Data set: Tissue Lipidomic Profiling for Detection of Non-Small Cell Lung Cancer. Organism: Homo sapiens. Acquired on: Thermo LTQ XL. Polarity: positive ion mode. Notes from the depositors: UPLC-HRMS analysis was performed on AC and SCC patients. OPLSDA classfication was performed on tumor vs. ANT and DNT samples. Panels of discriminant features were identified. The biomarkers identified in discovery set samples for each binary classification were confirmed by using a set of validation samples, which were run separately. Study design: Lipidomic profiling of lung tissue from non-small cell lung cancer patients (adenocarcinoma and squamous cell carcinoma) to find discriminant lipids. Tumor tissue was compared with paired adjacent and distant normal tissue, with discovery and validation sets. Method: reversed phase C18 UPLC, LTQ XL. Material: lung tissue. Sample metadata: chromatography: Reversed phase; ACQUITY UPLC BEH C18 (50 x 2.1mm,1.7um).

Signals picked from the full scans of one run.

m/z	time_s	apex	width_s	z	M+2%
764.6742	451	4.2e4	13	-	-
618.6703	451	3.7e4	31	-	-
758.2006	451	3.5e4	13	-	-
769.5578	451	3.4e4	18	2	-
315.6503	451	3.2e4	31	-	-
241.6708	451	3.2e4	24	-	-
190.9494	451	2.3e4	18	-	-
189.3450	451	2.3e4	60	-	-
757.5655	451	2.3e4	24	2	-
758.4571	453	1.2e5	22	3	-
758.3412	453	9.9e4	20	3	-
758.3940	453	9.5e4	15	3	-
758.3085	453	7.8e4	11	2	-
759.7102	453	7.1e4	18	-	-
758.3182	453	5.2e4	24	2	-
758.1705	453	4.0e4	20	-	-
758.1570	453	3.0e4	18	-	-
784.6493	455	2.1e5	15	1	-
784.5168	455	1.7e5	13	1	-
758.6708	455	1.6e5	13	1	-
759.6577	455	1.2e5	13	-	-
758.4308	455	1.2e5	22	1	30
199.0949	455	8.3e4	44	-	-
758.2676	455	7.3e4	15	1	-
759.6987	455	6.5e4	20	-	-
784.4260	455	4.7e4	15	3	-
171.5750	455	3.8e4	11	-	-
761.3057	455	3.1e4	15	-	-
197.0822	455	2.5e4	15	-	-
1142.2477	455	2.3e4	67	-	-
785.5422	457	1.2e5	15	1	-
196.1485	457	1.0e5	13	-	-
820.5830	457	8.1e4	15	1	-
785.5076	457	7.7e4	13	-	-
192.8556	457	6.1e4	15	-	-
196.3992	457	4.4e4	18	-	-
192.9839	457	2.7e4	13	-	-
192.9777	457	2.6e4	13	-	-
189.3342	457	2.2e4	66	-	-
743.5837	457	1.9e4	15	-	-
